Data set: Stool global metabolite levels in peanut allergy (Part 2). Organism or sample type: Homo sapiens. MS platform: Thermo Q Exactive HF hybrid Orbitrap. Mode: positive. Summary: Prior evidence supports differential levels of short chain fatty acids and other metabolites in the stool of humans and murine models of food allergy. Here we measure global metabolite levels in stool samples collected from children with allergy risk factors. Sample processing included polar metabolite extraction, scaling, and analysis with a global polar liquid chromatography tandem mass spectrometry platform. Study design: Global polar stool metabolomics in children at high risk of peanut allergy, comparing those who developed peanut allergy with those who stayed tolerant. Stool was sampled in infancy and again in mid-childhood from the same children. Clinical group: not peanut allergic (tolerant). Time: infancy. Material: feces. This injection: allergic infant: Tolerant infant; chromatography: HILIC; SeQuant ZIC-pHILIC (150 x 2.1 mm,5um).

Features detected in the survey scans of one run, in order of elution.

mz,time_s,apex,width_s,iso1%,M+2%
180.1598,300,2.0e5,76,-,-
162.0764,300,1.4e5,18,-,-
274.1766,300,1.2e5,56,-,-
301.2137,300,1.1e5,28,-,-
199.1081,302,5.0e5,31,-,-
174.1240,302,2.0e5,25,-,-
304.1852,302,1.8e5,48,-,-
228.1536,302,1.1e5,14,-,-
154.0633,302,1.1e5,10,-,-
171.1021,302,1.0e5,29,-,-
214.1442,302,1.0e5,41,-,-
198.0766,302,9.7e4,10,-,-
126.0554,303,4.6e5,24,-,-
246.0977,303,2.9e5,31,-,-
148.0972,303,2.7e5,22,-,-
177.0874,303,1.6e5,23,-,-
301.2107,303,1.4e5,34,-,-
156.0772,303,1.1e5,19,-,-
140.0820,303,9.8e4,15,-,-
312.1927,305,4.2e5,23,-,-
557.3023,305,3.9e5,35,-,-
130.0867,305,3.9e5,27,-,-
383.0448,305,3.5e5,15,18,-
142.0868,305,2.4e5,6,-,-
264.1068,305,2.1e5,29,-,-
185.0924,305,1.9e5,34,-,-
400.0677,305,1.5e5,20,-,-
400.0722,305,1.5e5,16,-,-
385.0682,305,1.4e5,17,-,-
211.1333,305,1.2e5,16,-,-
220.1185,305,1.1e5,14,-,-
140.0710,305,1.1e5,26,-,-
209.0926,305,9.8e4,15,-,-
142.0979,306,6.2e5,22,-,-
168.0772,306,2.5e5,23,-,-
417.0987,306,2.5e5,16,-,-
246.1327,306,1.8e5,55,-,-
281.1507,306,1.6e5,55,29,-
202.1076,306,1.5e5,40,-,-
408.3088,306,1.4e5,43,-,-
180.0658,306,1.3e5,36,-,-
222.0758,306,1.2e5,31,-,-
222.0881,306,1.1e5,23,-,-
102.0919,306,1.1e5,46,-,-
383.0414,308,3.7e5,19,17,-
417.0943,308,2.2e5,22,-,-
264.1088,308,2.1e5,33,-,-
235.1200,308,1.5e5,5,-,-
247.1121,308,1.3e5,27,-,-
262.1653,308,1.2e5,26,-,-
484.3052,308,1.2e5,25,-,-
245.1495,309,1.8e5,44,-,-
304.1880,309,1.7e5,51,-,-
222.0871,309,1.2e5,23,-,-
507.2851,309,1.1e5,27,-,-
204.1427,310,2.7e5,38,-,-
204.1235,310,2.4e5,31,-,-
238.1194,312,2.6e5,22,-,-
213.0993,312,1.4e5,15,-,-
158.0814,313,2.1e5,18,-,-
228.1540,313,1.2e5,12,-,-
313.1937,313,9.8e4,46,-,-
292.1729,314,3.6e5,27,28,-
246.1699,314,2.6e5,29,21,-
150.0779,314,2.5e5,13,-,-
198.0763,314,1.4e5,22,-,-
272.1247,314,1.2e5,24,-,-
408.3133,314,1.2e5,29,-,-
143.0818,314,1.1e5,34,-,-
166.0864,314,1.1e5,19,-,-
216.1233,314,1.1e5,23,-,-
152.0710,314,1.0e5,43,-,-
202.1805,315,5.7e5,33,-,-
124.0143,315,3.4e5,7,-,-
182.0816,315,3.3e5,30,-,-
282.1188,315,3.2e5,25,-,-
147.0768,315,2.9e5,19,-,-
190.0502,315,2.9e5,31,-,-
335.0204,315,1.5e5,18,-,-
335.0232,315,1.5e5,18,-,-
263.1040,315,1.2e5,37,-,-
256.1494,315,1.2e5,23,-,-
124.0644,317,4.4e5,8,-,-
263.1016,317,1.5e5,31,-,-
256.1471,317,1.5e5,19,-,-
245.1500,318,2.4e5,45,-,-
442.3187,318,1.7e5,23,39,-
174.1493,318,1.3e5,23,-,-
463.2811,318,1.1e5,19,-,-
230.1025,320,5.6e5,23,-,-
238.1181,320,3.1e5,27,-,-
241.1191,320,2.1e5,31,-,-
140.0822,320,2.1e5,22,-,-
246.0980,320,2.0e5,15,-,-
234.1708,320,1.5e5,24,-,-
124.0893,320,9.8e4,11,-,-
658.1964,321,2.8e5,51,35,-
147.0769,321,2.5e5,10,-,-
271.0611,321,2.5e5,23,-,-
152.1285,321,2.3e5,26,-,-
